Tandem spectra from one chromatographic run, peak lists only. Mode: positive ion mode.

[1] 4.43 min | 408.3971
149.0228 100
391.2820 83
167.0327 16
279.1597 12
113.1327 4
261.1478 4
71.0871 3
57.0721 2

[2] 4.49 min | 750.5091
750.5085 100
413.2648 87
184.0724 12

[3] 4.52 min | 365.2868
365.2844 100
347.3172 45
347.2741 40
320.2894 23
79.0560 11
265.1953 11
305.2189 9
133.1028 9
149.0233 9
86.0729 8
237.1568 8
187.1510 8
145.1008 8
209.1231 8
119.0888 7
183.1170 7
123.1204 6
107.0841 5
81.0685 5
347.3661 5
277.1892 4
320.3047 4

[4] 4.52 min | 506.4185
506.4249 100
88.1121 45
377.1845 14
489.2444 12
489.3177 11
433.2541 6
489.2211 6
465.3250 6
488.3713 5
427.3448 4
417.3581 4
377.0804 4
321.0231 4
489.4214 3
377.2062 3
393.3375 2
157.1252 2
88.0758 2
116.1499 1
432.3560 1
321.1321 1

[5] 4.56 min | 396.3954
396.3936 100
59.0618 89
338.3449 16
379.3528 10
379.2892 5
295.1976 4
379.3799 4
361.3387 2
118.1157 2

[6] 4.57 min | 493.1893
493.1901 100
223.0500 17
102.1260 3
437.1241 3
159.0788 3
279.1131 2
287.0132 2
271.1987 2
433.1573 2
335.1742 2
103.1285 2
381.0571 2
287.0306 2
305.0400 2
476.2816 2
241.0621 2
363.0484 1
448.9178 1
141.0721 1
147.1161 1
215.1479 1
193.0287 1

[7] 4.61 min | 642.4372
625.4078 100
642.4376 65
625.3235 35
505.3545 30
385.2976 18
119.0859 13
487.3430 11
239.2359 6
513.1969 4
568.2604 3
569.2457 3
105.0709 3
357.2726 2

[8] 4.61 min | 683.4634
623.3177 100
683.4634 91
622.3147 17
567.2574 13
511.1936 12
510.1960 9
566.2500 5
59.0629 4
509.1858 4
454.1301 3
621.3085 3

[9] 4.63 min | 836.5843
337.2736 100
385.2735 87
819.5143 46
801.5077 14
361.2745 10
651.5353 8
647.5007 4
783.5062 2
184.0706 2

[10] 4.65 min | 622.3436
510.1904 100
566.2526 84
509.1862 37
454.1277 29
336.1818 18
223.0524 17
565.2493 15
279.1158 14
453.1251 14
335.1783 13
280.1187 12
272.2094 11
224.0554 10
271.2059 7
434.1591 6
398.0650 5
433.1548 5
397.0610 4
215.1435 4
620.3317 4
216.1463 3
241.0623 2

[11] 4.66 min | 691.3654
691.3600 100
71.0616 16
413.2638 15
301.1424 7
184.0720 1
550.4497 1

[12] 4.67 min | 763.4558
143.1542 100
703.2963 36
622.4849 28
143.1172 17
643.2964 7
621.3147 5
643.2718 4
746.5012 4
184.0714 4
703.3428 4
722.2516 3
721.3063 3
314.2731 3
621.4877 3
185.0798 2
142.1360 2
338.2791 2
312.2570 2

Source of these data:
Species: Mus musculus
Genotype: mdx/mTR mutant
Health: muscular dystrophy model
Material: tibialis anterior skeletal muscle
Method: positive mode
Title: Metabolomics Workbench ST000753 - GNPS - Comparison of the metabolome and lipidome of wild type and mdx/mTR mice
